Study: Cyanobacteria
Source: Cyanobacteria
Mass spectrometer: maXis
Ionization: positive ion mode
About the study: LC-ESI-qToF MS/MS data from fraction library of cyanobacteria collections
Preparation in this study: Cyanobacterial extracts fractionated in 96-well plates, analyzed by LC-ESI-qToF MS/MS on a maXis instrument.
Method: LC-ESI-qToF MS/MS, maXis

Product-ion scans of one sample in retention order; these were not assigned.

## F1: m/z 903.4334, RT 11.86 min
158.970 (223)
226.950 (999)
430.913 (297)
515.244 (247)
575.266 (265)
593.272 (223)
661.300 (567)
662.312 (249)
770.847 (233)
901.585 (262)

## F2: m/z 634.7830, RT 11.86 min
158.964 (484)
226.950 (999)
311.301 (189)
362.925 (573)
363.927 (128)
430.916 (456)
569.304 (196)
617.437 (192)
631.521 (201)
632.108 (141)

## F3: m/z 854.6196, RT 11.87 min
207.100 (83)
243.939 (95)
291.192 (101)
479.373 (88)
501.353 (308)
547.471 (101)
551.506 (253)
756.598 (124)
757.600 (999)
758.593 (183)

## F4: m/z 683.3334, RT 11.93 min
130.159 (392)
226.954 (518)
261.113 (451)
347.010 (392)
429.093 (400)
437.241 (400)
447.903 (999)
461.289 (555)
462.295 (444)
613.342 (407)

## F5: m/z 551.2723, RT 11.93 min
130.159 (304)
158.965 (370)
213.112 (304)
262.255 (298)
330.206 (311)
340.022 (311)
348.836 (331)
441.211 (298)
481.258 (999)
548.612 (503)

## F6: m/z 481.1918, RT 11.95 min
173.042 (391)
210.050 (363)
226.950 (314)
345.253 (363)
362.923 (307)
411.250 (342)
441.292 (999)
442.307 (685)
463.491 (328)
479.229 (468)

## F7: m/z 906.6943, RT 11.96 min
226.951 (999)
369.266 (125)
430.917 (227)
494.563 (221)
606.279 (129)
631.248 (121)
634.879 (294)
702.867 (186)
903.572 (263)
904.579 (206)

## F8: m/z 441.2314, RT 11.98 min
155.182 (554)
242.286 (426)
265.961 (426)
357.150 (416)
371.167 (603)
438.233 (891)
438.499 (870)
439.227 (999)
439.323 (861)
439.495 (455)

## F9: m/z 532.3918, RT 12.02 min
107.069 (504)
158.971 (711)
226.950 (865)
244.950 (535)
252.048 (515)
362.922 (525)
393.200 (525)
453.765 (504)
529.304 (566)
530.339 (999)

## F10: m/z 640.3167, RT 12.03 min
122.093 (477)
144.083 (540)
158.956 (567)
226.950 (675)
228.956 (468)
283.260 (999)
480.939 (486)
569.309 (693)
638.203 (639)
638.663 (576)

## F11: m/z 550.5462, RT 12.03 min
106.064 (357)
174.089 (391)
226.954 (307)
256.263 (363)
282.314 (502)
298.346 (446)
299.356 (313)
481.258 (999)
482.274 (575)
522.520 (424)

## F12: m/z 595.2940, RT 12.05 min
142.062 (540)
190.112 (426)
198.084 (426)
226.947 (876)
461.888 (508)
525.279 (999)
551.319 (442)
592.385 (794)
592.623 (573)
593.284 (614)

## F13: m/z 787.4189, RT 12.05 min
122.096 (246)
226.950 (999)
321.249 (242)
362.931 (254)
447.917 (385)
494.560 (258)
513.161 (291)
519.283 (332)
785.494 (381)
785.547 (544)

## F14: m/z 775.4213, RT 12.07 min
226.952 (339)
313.276 (361)
494.564 (564)
497.310 (660)
519.286 (304)
568.888 (246)
771.484 (999)
772.482 (449)
773.499 (431)
773.544 (365)

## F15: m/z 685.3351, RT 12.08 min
119.085 (62)
150.128 (63)
158.959 (83)
229.124 (64)
303.933 (70)
327.125 (66)
362.922 (63)
623.243 (68)
676.475 (60)
683.431 (999)

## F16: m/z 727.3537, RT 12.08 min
119.086 (185)
265.960 (167)
362.930 (273)
495.561 (157)
681.467 (169)
682.474 (162)
685.430 (999)
686.438 (608)
687.440 (183)
725.440 (273)

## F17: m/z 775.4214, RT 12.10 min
226.955 (345)
313.276 (215)
430.921 (264)
497.300 (390)
519.300 (334)
771.483 (520)
772.483 (999)
772.579 (355)
773.486 (366)
773.585 (306)

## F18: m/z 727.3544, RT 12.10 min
226.943 (351)
519.379 (193)
658.361 (213)
659.602 (197)
681.477 (236)
685.435 (999)
686.440 (396)
687.460 (200)
723.606 (236)
725.436 (220)

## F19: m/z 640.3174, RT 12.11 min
226.946 (983)
266.961 (983)
299.199 (901)
471.115 (819)
509.132 (802)
569.313 (868)
574.506 (983)
637.393 (999)
638.222 (901)
638.520 (950)

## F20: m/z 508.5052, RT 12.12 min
136.130 (678)
144.075 (583)
276.154 (654)
282.315 (999)
283.328 (654)
304.168 (583)
437.232 (904)
439.161 (975)
441.300 (892)
505.330 (916)

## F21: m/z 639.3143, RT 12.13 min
158.964 (638)
160.965 (418)
226.955 (602)
283.263 (468)
451.275 (418)
497.307 (447)
570.314 (461)
574.510 (999)
637.349 (461)
637.395 (418)

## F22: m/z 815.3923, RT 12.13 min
149.127 (458)
150.126 (691)
158.969 (450)
226.950 (999)
535.266 (658)
574.518 (475)
608.885 (566)
749.509 (732)
770.593 (625)
813.639 (466)

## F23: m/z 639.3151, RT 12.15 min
217.123 (407)
226.949 (600)
325.061 (407)
359.253 (407)
569.315 (999)
570.314 (715)
574.519 (553)
575.521 (592)
635.721 (561)
636.501 (438)

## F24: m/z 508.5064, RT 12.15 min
175.033 (555)
242.245 (585)
256.260 (757)
271.326 (585)
438.249 (767)
442.295 (565)
469.328 (746)
494.482 (999)
505.288 (565)
506.059 (616)

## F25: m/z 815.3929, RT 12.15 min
150.125 (541)
235.135 (583)
265.958 (884)
353.114 (687)
430.906 (781)
494.561 (603)
536.267 (572)
749.915 (583)
813.493 (999)
813.546 (666)

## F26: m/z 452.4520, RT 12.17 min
158.964 (803)
164.920 (823)
228.265 (823)
315.187 (744)
336.935 (803)
367.144 (823)
381.141 (744)
385.180 (999)
390.301 (803)
413.303 (862)

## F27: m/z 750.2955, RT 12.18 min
217.100 (65)
226.947 (73)
693.345 (85)
695.345 (67)
709.376 (999)
710.384 (400)
711.377 (427)
712.375 (245)
747.607 (65)
748.535 (83)

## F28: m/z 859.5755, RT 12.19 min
207.099 (193)
226.949 (167)
501.354 (230)
552.497 (134)
573.367 (155)
757.593 (999)
758.599 (435)
759.592 (134)
841.693 (107)
842.691 (125)

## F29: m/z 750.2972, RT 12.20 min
226.948 (49)
313.277 (42)
693.342 (126)
694.350 (49)
695.336 (75)
709.379 (999)
710.382 (546)
711.377 (467)
712.381 (351)
713.383 (87)

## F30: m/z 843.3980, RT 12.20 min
226.948 (172)
265.966 (130)
497.306 (180)
519.286 (112)
535.319 (96)
775.530 (999)
776.531 (471)
777.538 (253)
797.514 (140)
841.684 (287)

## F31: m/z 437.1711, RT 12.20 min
123.118 (360)
129.989 (464)
189.088 (352)
250.994 (360)
270.320 (424)
371.168 (840)
373.159 (384)
434.281 (999)
435.181 (352)
435.289 (416)

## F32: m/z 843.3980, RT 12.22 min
226.950 (200)
291.193 (106)
497.310 (139)
519.284 (107)
591.250 (101)
775.529 (999)
776.535 (366)
777.536 (246)
840.684 (100)
841.686 (275)

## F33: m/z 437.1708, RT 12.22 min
167.019 (999)
184.892 (881)
245.106 (644)
315.162 (729)
320.854 (729)
333.166 (711)
369.203 (982)
375.272 (779)
435.212 (881)
435.287 (694)

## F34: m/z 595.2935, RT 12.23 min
155.070 (506)
158.961 (423)
226.949 (500)
282.313 (682)
492.540 (405)
509.275 (429)
525.284 (999)
526.294 (870)
574.507 (376)
592.374 (353)

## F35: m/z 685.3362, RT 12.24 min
209.118 (71)
226.948 (181)
243.939 (140)
355.070 (69)
362.923 (75)
429.084 (115)
617.428 (88)
682.583 (96)
683.429 (999)
683.604 (75)

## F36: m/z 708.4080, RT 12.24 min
439.200 (406)
440.201 (257)
495.265 (999)
496.268 (260)
497.277 (151)
551.325 (856)
552.330 (390)
607.386 (266)
663.450 (838)
664.454 (740)

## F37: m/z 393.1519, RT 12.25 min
199.102 (320)
226.952 (712)
255.102 (400)
298.325 (336)
325.058 (336)
390.252 (999)
390.360 (392)
390.946 (336)
391.184 (400)
391.262 (344)

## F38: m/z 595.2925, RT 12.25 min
134.997 (343)
282.307 (357)
337.282 (379)
475.299 (416)
492.542 (394)
525.284 (999)
555.450 (540)
592.499 (518)
592.848 (401)
593.324 (474)

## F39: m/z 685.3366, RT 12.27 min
106.069 (65)
226.954 (65)
495.266 (81)
496.263 (71)
552.328 (93)
554.333 (77)
665.463 (64)
682.411 (105)
682.950 (63)
683.433 (999)

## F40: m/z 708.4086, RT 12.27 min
439.203 (281)
495.265 (999)
496.267 (289)
497.275 (81)
551.329 (400)
552.334 (147)
607.394 (114)
663.453 (607)
664.458 (290)
665.457 (69)

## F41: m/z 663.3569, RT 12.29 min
226.946 (132)
383.138 (211)
430.905 (130)
439.203 (609)
440.210 (185)
495.265 (999)
496.266 (324)
551.332 (153)
607.388 (284)
608.390 (247)

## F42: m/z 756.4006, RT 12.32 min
94.064 (152)
150.130 (142)
226.950 (203)
685.436 (630)
686.437 (559)
687.438 (135)
711.374 (999)
712.378 (912)
713.384 (317)
714.394 (125)

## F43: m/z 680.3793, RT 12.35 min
383.140 (118)
439.200 (311)
495.265 (798)
496.268 (281)
551.323 (337)
552.325 (112)
608.397 (76)
663.451 (999)
664.454 (380)
665.456 (108)

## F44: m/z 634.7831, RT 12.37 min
158.963 (476)
159.973 (115)
226.950 (684)
362.924 (999)
430.910 (519)
498.897 (165)
566.892 (171)
570.322 (125)
605.401 (151)
632.436 (148)

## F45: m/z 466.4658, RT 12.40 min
171.019 (299)
226.952 (420)
265.963 (331)
300.968 (312)
393.221 (306)
430.915 (464)
463.284 (999)
464.184 (312)
464.273 (636)
464.517 (344)

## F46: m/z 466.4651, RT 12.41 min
149.019 (331)
226.950 (408)
242.288 (325)
265.960 (526)
331.176 (325)
382.170 (337)
428.293 (337)
463.301 (999)
463.779 (898)
464.299 (514)

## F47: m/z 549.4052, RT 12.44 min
139.074 (310)
226.946 (303)
481.261 (999)
504.241 (310)
514.890 (373)
540.341 (405)
546.364 (474)
546.488 (538)
547.378 (531)
547.485 (506)

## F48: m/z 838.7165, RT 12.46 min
226.950 (999)
294.937 (200)
362.928 (558)
430.912 (769)
498.900 (190)
566.884 (586)
634.873 (351)
702.860 (719)
771.484 (241)
772.490 (190)

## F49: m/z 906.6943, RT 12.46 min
226.949 (999)
362.923 (377)
430.918 (215)
494.561 (328)
634.868 (246)
702.855 (284)
770.846 (237)
903.556 (381)
904.568 (206)
904.625 (217)

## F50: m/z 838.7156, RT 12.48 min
173.078 (230)
226.951 (999)
227.951 (114)
362.929 (135)
430.912 (258)
498.899 (125)
566.887 (305)
634.875 (140)
702.859 (241)
770.841 (188)

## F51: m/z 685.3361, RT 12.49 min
158.960 (220)
226.949 (278)
265.956 (96)
287.159 (107)
341.023 (92)
430.914 (98)
582.359 (96)
614.338 (98)
617.501 (205)
683.432 (999)

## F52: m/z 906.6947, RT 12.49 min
158.964 (206)
226.949 (999)
283.264 (219)
294.932 (215)
362.925 (397)
430.911 (189)
494.563 (182)
634.872 (255)
770.848 (193)
903.559 (272)

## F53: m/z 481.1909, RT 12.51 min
226.218 (70)
226.911 (103)
335.249 (64)
412.998 (66)
442.233 (82)
478.278 (74)
479.171 (95)
479.204 (117)
479.255 (77)
481.192 (999)

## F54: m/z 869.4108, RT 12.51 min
158.938 (255)
226.915 (559)
265.924 (179)
362.874 (229)
430.853 (351)
545.226 (203)
593.183 (211)
801.431 (999)
802.433 (624)
823.405 (199)

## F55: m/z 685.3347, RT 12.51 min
158.943 (156)
213.927 (101)
226.920 (167)
229.974 (97)
412.865 (109)
546.082 (96)
681.328 (97)
682.596 (103)
683.334 (999)
685.335 (699)

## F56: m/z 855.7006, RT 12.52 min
190.066 (152)
226.918 (867)
430.855 (210)
465.304 (147)
494.512 (235)
501.283 (225)
573.290 (190)
651.762 (149)
757.486 (999)
758.485 (190)
